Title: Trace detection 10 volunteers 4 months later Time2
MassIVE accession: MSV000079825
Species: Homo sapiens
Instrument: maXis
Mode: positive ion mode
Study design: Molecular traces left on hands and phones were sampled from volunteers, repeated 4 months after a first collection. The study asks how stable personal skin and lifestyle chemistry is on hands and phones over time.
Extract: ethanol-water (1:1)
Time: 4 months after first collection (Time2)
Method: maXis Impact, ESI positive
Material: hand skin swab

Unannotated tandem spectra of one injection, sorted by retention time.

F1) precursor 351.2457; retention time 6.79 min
{"m_z": [349.1811, 304.2640, 349.2684, 166.0981, 189.1112, 261.1185, 249.1568, 208.9592, 97.0986, 349.2321, 305.2562, 205.1788, 263.1389, 283.1642, 315.1917, 169.1024, 311.0255, 161.0557, 335.2965, 338.7455, 242.1137, 269.1226, 152.0814, 171.1349, 264.0501, 291.1605, 291.2760, 306.2633], "I": [999, 738, 627, 416, 405, 377, 366, 361, 349, 338, 327, 300, 289, 272, 272, 266, 261, 255, 255, 255, 250, 233, 227, 222, 222, 222, 211, 211]}

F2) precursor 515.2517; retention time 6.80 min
{"m_z": [395.3110, 133.0878, 142.9384, 217.1418, 513.3552, 356.1949, 396.3178, 411.3115, 495.7645, 341.2165, 495.9196, 195.0327, 119.0837, 177.0482, 249.2003, 435.3072, 331.1832, 508.3308, 230.0958, 277.1046, 437.3832, 259.1632, 380.2170, 436.2975, 505.1589, 445.2728, 489.3087, 313.2261], "I": [999, 966, 830, 813, 711, 669, 644, 610, 601, 584, 584, 559, 551, 542, 542, 542, 517, 508, 500, 500, 500, 491, 491, 491, 491, 483, 483, 474]}

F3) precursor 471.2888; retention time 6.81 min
{"m_z": [391.3430, 392.3444, 195.1230, 133.0879, 142.9387, 393.3429, 391.3996, 447.2194, 286.2027, 135.1102, 401.2507, 107.0747, 113.1378, 411.3035, 210.1112, 85.0644, 167.0405, 109.1056, 191.1389, 111.1188, 469.3035, 151.1010, 213.0408, 134.0850, 177.1095, 406.1973, 414.2147, 285.2843], "I": [999, 377, 339, 184, 134, 104, 98, 97, 93, 92, 91, 90, 88, 87, 86, 84, 84, 79, 78, 77, 75, 74, 74, 73, 72, 72, 72, 70]}

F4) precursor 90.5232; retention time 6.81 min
{"m_z": [90.5240, 88.0191, 79.0165, 87.6314], "I": [999, 570, 531, 273]}

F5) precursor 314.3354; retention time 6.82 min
{"m_z": [296.3276, 308.8277, 209.1168, 290.1620, 271.2416, 111.0788, 173.1293, 282.3133, 195.1381, 223.1239, 260.0800, 232.9298, 205.1924, 295.2285, 297.3371, 312.3562, 245.1884, 277.2201, 298.3420, 280.2671, 95.0810, 301.6752], "I": [999, 571, 500, 468, 444, 420, 404, 404, 380, 365, 365, 349, 341, 333, 325, 317, 309, 309, 293, 270, 254, 246]}

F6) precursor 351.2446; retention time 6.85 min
{"m_z": [349.1847, 304.2589, 349.2810, 95.0829, 304.3191, 184.0729, 197.2062, 234.1857, 349.2348, 113.1290, 199.1225, 309.1702, 142.9351, 159.0809, 308.2610, 321.3071, 305.2702, 323.3122, 130.1023, 189.0638, 309.2717, 230.8082, 296.7450, 261.2107, 247.8756, 123.1137, 141.1608, 218.9545], "I": [999, 770, 686, 503, 503, 480, 473, 473, 442, 427, 427, 412, 389, 389, 389, 366, 351, 343, 336, 336, 336, 320, 297, 290, 259, 244, 244, 229]}

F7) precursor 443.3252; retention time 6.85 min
{"m_z": [409.7632, 389.1774, 409.2672, 410.2648, 317.2004, 333.1059, 193.1578, 365.1974, 379.1916, 95.0848, 169.0137, 269.1900, 160.9716, 203.0000, 258.1894, 410.7697, 441.2065, 259.0568, 259.0321, 179.0714, 189.1076, 357.1186, 287.0915, 426.3229, 404.2131, 154.9288, 315.1013, 371.1663], "I": [999, 813, 806, 482, 468, 448, 441, 434, 434, 427, 420, 406, 400, 400, 400, 400, 400, 393, 379, 372, 372, 358, 351, 344, 338, 331, 331, 331]}

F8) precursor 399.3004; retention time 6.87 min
{"m_z": [399.3059, 311.2962, 397.1995, 296.2978, 339.2593, 312.2982, 324.3398, 372.2019, 381.2914, 255.2258, 359.1409, 380.2778, 307.1785, 377.3223, 142.9388, 161.1408, 343.1500, 298.2930, 307.6740, 133.0908, 388.2678, 144.0723, 107.0712, 365.2352, 340.2573, 344.3123, 347.2842, 383.3150], "I": [999, 230, 107, 74, 72, 68, 51, 48, 47, 42, 41, 41, 40, 40, 38, 38, 37, 36, 36, 35, 35, 33, 33, 33, 32, 32, 31, 31]}

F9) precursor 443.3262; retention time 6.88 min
{"m_z": [136.9255, 409.2736, 179.0642, 441.2207, 315.0958, 192.0887, 361.1755, 123.1158, 221.1361, 343.1575, 133.0977, 159.0180, 375.2684, 318.2503, 411.1568, 390.1721, 357.2312, 409.7703, 418.2453, 299.1289, 401.2333, 421.9206, 253.1992, 259.0342, 300.2452, 315.1477, 371.1609, 425.3451], "I": [999, 972, 963, 819, 693, 648, 630, 621, 567, 567, 558, 558, 531, 522, 522, 513, 504, 495, 495, 486, 486, 468, 459, 459, 459, 459, 450, 450]}

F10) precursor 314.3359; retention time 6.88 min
{"m_z": [312.3593, 76.0406, 284.1516, 97.0981, 296.3264, 297.2970, 298.3446, 285.1656, 124.1227, 297.3382, 135.0519, 95.0847, 109.1010, 267.9276, 297.1323, 170.1954, 312.2747, 191.1905, 259.0758, 139.1533, 312.7603], "I": [999, 400, 269, 229, 222, 203, 200, 189, 185, 185, 178, 171, 167, 149, 142, 131, 127, 124, 116, 98, 47]}

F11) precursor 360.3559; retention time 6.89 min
{"m_z": [268.2976, 91.0528, 269.3021, 316.3077, 339.1800, 315.1973, 121.1013, 321.2279, 204.2040, 154.0901, 179.1965, 247.0302, 292.1652, 119.0861, 175.1329, 181.0744, 109.1115, 92.0565, 188.1481, 352.8027, 189.1567, 196.1817, 299.2755, 321.8358, 259.2201, 301.2773, 173.0662, 217.1969], "I": [999, 546, 513, 258, 258, 238, 222, 218, 195, 189, 189, 189, 182, 179, 179, 179, 172, 169, 169, 169, 165, 165, 165, 165, 162, 156, 152, 152]}

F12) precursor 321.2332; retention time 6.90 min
{"m_z": [150.0992, 161.0878, 203.0708, 233.1057, 290.1616, 109.1011, 288.1378, 133.1161, 175.1461, 289.1928, 235.1216, 130.8912, 150.1260, 302.1312, 121.0970, 319.2062, 141.0875, 245.2224, 296.1042, 319.2303, 231.1711, 263.1926, 261.1205, 276.2000, 192.1384, 270.9856, 275.2482, 152.0169], "I": [999, 968, 968, 968, 968, 953, 953, 906, 861, 861, 830, 815, 815, 799, 753, 753, 676, 676, 646, 646, 630, 630, 615, 615, 599, 599, 599, 492]}
